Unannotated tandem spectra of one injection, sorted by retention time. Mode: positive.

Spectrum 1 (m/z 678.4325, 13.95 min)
270.090=5
316.123=5
349.174=4
351.214=12
353.222=4
398.328=6
675.464=5
676.325=6
676.456=5
678.432=100

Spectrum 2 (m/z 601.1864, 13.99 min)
130.041=12
151.078=5
270.074=5
287.136=6
302.204=5
354.228=5
439.181=5
599.190=5
599.403=10
601.187=100

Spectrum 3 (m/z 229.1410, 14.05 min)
93.064=16
95.084=15
105.042=13
107.050=100
108.058=11
115.050=20
123.084=15
135.093=12
144.071=10
229.139=29

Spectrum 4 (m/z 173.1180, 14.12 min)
103.052=100
109.109=8
112.107=58
113.024=47
117.063=38
131.161=45
156.044=33

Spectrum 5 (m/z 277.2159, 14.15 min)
91.050=61
93.056=26
95.078=28
105.068=98
106.078=46
107.078=100
110.052=36
119.082=35
263.051=26
275.210=37

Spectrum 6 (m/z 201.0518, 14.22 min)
102.046=49
103.053=36
115.053=86
116.045=27
117.058=32
128.046=25
129.055=20
130.064=100
146.037=14
201.048=24

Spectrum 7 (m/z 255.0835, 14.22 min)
127.054=47
128.049=48
129.054=22
130.066=21
140.048=22
146.057=24
154.063=100
155.059=83
181.076=37
227.080=37

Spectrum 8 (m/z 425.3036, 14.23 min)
107.083=59
266.080=100
335.236=79
353.240=75
366.268=83
370.268=91
371.271=75
406.254=71
407.156=54
407.300=92

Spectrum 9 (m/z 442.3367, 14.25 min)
117.086=53
251.184=13
369.226=13
422.280=14
423.274=14
425.309=100
426.096=14
426.299=16
427.204=19
440.313=17

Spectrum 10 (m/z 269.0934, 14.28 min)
105.066=30
109.096=37
124.066=16
140.046=100
141.065=20
154.067=17
167.069=24
251.084=81
252.085=24
253.087=16

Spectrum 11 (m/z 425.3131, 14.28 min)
107.079=18
335.238=86
336.245=20
352.261=23
353.252=43
354.245=23
370.272=100
371.276=78
388.282=22
406.302=22

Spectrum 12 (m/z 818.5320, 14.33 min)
353.230=6
413.266=4
470.281=3
471.297=3
488.298=100
489.300=70
490.301=15

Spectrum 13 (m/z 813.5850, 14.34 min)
337.250=17
338.253=15
412.282=48
413.284=28
466.315=100
467.317=75
468.322=15
483.341=19
484.341=13
488.296=22

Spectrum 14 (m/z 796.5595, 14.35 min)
337.252=23
412.282=65
413.286=24
430.291=52
431.295=37
448.303=44
449.306=21
466.317=100
467.319=60
469.291=31

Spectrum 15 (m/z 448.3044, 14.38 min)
95.080=8
337.254=10
373.165=10
412.281=20
415.197=8
428.302=7
431.245=7
433.194=100
434.205=11
446.264=27

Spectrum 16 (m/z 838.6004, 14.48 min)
355.263=3
393.222=4
408.316=6
410.316=3
417.249=3
430.289=80
431.292=100
432.297=43
433.199=12
434.243=7

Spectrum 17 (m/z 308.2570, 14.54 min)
94.055=73
107.087=58
109.054=58
119.082=60
121.058=95
141.087=64
273.175=100
279.076=90
290.137=82
291.062=65

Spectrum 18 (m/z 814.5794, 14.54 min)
319.233=16
337.246=27
354.277=59
355.276=25
372.289=29
373.270=13
390.304=17
391.293=11
408.309=100
409.310=31

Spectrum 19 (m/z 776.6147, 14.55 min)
308.260=95
337.253=19
354.272=30
369.307=100
370.306=34
371.175=15
371.309=14
408.308=57
424.311=16
430.278=18

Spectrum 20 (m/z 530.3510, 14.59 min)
94.058=4
105.069=5
122.060=14
123.071=5
355.263=4
493.251=4
495.273=3
512.326=9
528.342=6
530.346=100

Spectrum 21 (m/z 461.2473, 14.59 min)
130.067=50
144.098=47
272.156=51
280.223=62
290.168=68
343.217=100
382.181=48
443.273=49
444.309=43
459.202=61

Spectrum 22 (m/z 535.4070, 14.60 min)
95.082=7
98.087=7
105.073=6
280.196=6
336.130=6
374.271=6
382.120=8
517.401=8
533.268=14
535.405=100

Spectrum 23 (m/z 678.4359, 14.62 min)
98.093=3
349.198=1
366.311=1
380.322=1
542.373=1
678.433=100

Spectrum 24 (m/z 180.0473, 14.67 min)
93.031=20
104.042=18
109.011=100
110.014=54
112.015=26
120.055=20
134.013=16
136.024=66
138.015=16
166.025=27

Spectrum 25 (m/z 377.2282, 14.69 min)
95.047=9
277.211=9
285.213=5
300.181=7
316.230=8
358.279=6
359.094=5
359.232=10
375.198=15
377.230=100

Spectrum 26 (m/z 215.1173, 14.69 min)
102.038=39
103.047=100
104.058=39
106.028=32
107.046=44
109.095=57
118.040=57
119.054=68
120.036=49
130.068=59

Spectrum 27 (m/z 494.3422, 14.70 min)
105.066=17
123.070=20
130.044=23
337.250=30
440.315=100
458.325=33
459.336=25
475.372=18
477.260=33
492.264=30

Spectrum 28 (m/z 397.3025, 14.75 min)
98.088=100
108.099=35
294.239=87
295.239=30
309.267=34
347.219=32
362.204=32
379.285=49
395.260=62
397.301=98

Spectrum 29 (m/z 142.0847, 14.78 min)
103.485=13
112.020=100
112.688=9
112.851=18
113.026=40

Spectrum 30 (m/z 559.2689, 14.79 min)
309.187=10
355.188=4
367.241=4
507.273=6
508.232=4
525.268=6
541.254=6
543.233=4
556.348=6
557.388=100

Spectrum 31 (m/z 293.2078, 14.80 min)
105.065=59
108.048=53
109.016=85
110.108=53
116.044=69
119.083=74
129.067=51
212.833=53
267.099=49
291.251=100

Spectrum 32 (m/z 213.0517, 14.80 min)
96.038=57
97.010=60
102.033=98
103.055=50
107.037=60
116.060=65
117.068=50
129.042=79
130.051=50
140.044=100

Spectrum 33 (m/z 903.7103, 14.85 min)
308.255=12
338.252=19
481.383=29
482.371=19
500.397=17
535.409=52
536.410=100
537.408=43
557.394=52
558.387=48

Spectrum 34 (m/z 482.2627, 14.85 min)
94.063=5
126.086=4
294.237=4
308.253=6
424.215=4
446.273=4
449.255=5
463.248=4
480.312=8
482.262=100

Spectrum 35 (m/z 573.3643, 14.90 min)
105.064=7
283.121=3
373.273=3
374.275=6
392.281=6
413.311=3
555.307=6
571.244=5
571.442=100
573.360=69

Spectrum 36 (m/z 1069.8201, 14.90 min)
369.302=17
481.376=41
482.396=16
499.383=39
535.241=12
535.409=100
536.406=36
557.384=52
558.390=26
651.257=11

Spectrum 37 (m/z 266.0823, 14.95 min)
91.045=12
103.049=9
109.030=15
111.043=100
112.053=10
129.054=14
130.062=8
133.049=8
238.082=5
266.083=27

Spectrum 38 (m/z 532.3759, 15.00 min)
353.250=4
371.250=5
382.312=8
396.325=55
397.327=14
481.378=50
499.385=32
517.396=19
530.335=5
532.376=100

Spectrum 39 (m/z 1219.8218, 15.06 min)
335.236=12
353.247=57
354.250=16
371.258=33
372.260=10
389.268=49
390.270=16
813.548=100
814.553=60
815.553=20

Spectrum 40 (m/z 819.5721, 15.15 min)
132.065=10
294.240=78
295.244=36
296.249=3
413.295=100
414.299=69
415.167=5
415.282=9
416.183=3
416.267=3

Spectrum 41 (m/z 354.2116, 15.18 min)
108.044=21
124.072=23
264.229=100
290.208=33
292.225=52
308.222=25
318.206=63
319.208=23
336.215=98
337.217=24

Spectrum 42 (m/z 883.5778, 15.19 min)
353.251=67
354.254=89
407.286=61
424.306=63
425.299=100
479.239=43
480.340=59
814.531=43
830.569=69
831.556=60

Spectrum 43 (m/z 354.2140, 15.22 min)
108.044=28
124.073=30
264.232=73
265.231=22
290.210=44
292.217=35
308.224=30
318.205=74
336.214=100
337.221=19

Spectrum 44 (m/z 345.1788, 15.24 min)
91.049=100
120.067=16
153.133=27
275.197=83
276.202=16
291.196=18
293.207=70
309.222=18
311.213=47
329.221=19

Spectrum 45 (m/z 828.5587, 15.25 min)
353.247=91
354.251=38
369.237=32
371.257=41
389.258=26
407.277=100
408.290=26
422.285=56
423.289=30
424.295=77

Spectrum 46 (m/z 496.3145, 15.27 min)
97.020=9
105.064=9
109.110=7
279.237=8
307.190=8
356.263=11
380.321=9
426.304=7
479.296=12
496.315=100

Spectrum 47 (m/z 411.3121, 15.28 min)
98.092=13
122.059=10
130.063=21
292.222=10
294.242=90
295.244=18
296.142=11
393.305=100
394.305=12
399.984=11

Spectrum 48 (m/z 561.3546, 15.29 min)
108.077=14
322.271=100
323.271=20
355.250=12
373.270=17
461.333=48
462.331=10
543.361=9
559.291=11
561.358=35

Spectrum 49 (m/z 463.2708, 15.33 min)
95.084=4
122.067=9
123.074=9
308.230=4
329.129=3
369.239=3
429.300=3
444.253=4
461.279=4
463.270=100

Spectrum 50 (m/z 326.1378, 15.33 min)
91.049=11
115.045=12
118.063=13
130.068=14
140.049=27
185.071=12
262.096=41
280.132=100
281.148=46
309.214=13

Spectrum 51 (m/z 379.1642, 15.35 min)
95.047=18
103.054=26
120.078=100
121.094=13
151.045=13
215.124=10
289.051=11
327.173=13
335.136=9
377.248=12

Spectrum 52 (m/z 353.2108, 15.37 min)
264.234=38
280.226=77
281.234=17
306.206=100
307.205=23
318.206=20
334.197=38
336.233=19
337.219=14
351.256=41

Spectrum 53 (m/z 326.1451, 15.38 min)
105.066=13
107.085=12
130.065=24
262.094=12
273.170=11
280.145=96
281.140=32
291.190=15
309.250=12
326.148=100

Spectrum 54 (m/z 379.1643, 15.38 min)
91.047=16
95.046=59
103.055=52
115.053=12
120.084=100
121.090=26
261.127=16
296.146=31
318.214=11
377.226=39

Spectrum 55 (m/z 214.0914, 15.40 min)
105.069=50
107.086=39
110.096=23
126.041=53
127.049=100
128.052=96
129.035=28
154.066=51
155.057=65
172.075=35

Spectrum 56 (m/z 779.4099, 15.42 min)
110.065=5
273.139=4
281.191=5
301.129=46
302.141=7
327.266=8
374.197=13
376.202=5
429.259=6
779.411=100

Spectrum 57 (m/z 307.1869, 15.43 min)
95.082=10
105.069=25
108.043=13
263.201=39
273.179=85
280.229=15
290.206=11
291.197=100
292.192=11
307.188=74

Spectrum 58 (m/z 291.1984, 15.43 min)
92.054=27
105.068=64
119.087=49
133.115=38
251.078=29
263.138=31
264.221=29
272.056=31
273.192=97
289.289=100

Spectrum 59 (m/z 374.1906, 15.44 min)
95.080=54
105.074=39
107.079=43
133.098=43
302.206=39
354.250=46
355.258=100
358.099=41
372.154=42
372.270=43

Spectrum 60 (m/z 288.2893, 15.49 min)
91.047=4
95.073=5
103.057=4
107.084=5
108.047=5
112.040=4
139.024=6
255.989=5
271.154=5
288.289=100

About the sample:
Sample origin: Bacillus subtilis
Acquired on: micrOTOF-Q II
Sample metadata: extract: ethyl acetate; medium: A1 liquid medium; method: C18 reverse phase, ESI positive, micrOTOF-Q II; insecticidal activity class: C; material: bacterial culture extract
Dataset: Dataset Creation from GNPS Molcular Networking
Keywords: Marine, Bacteria
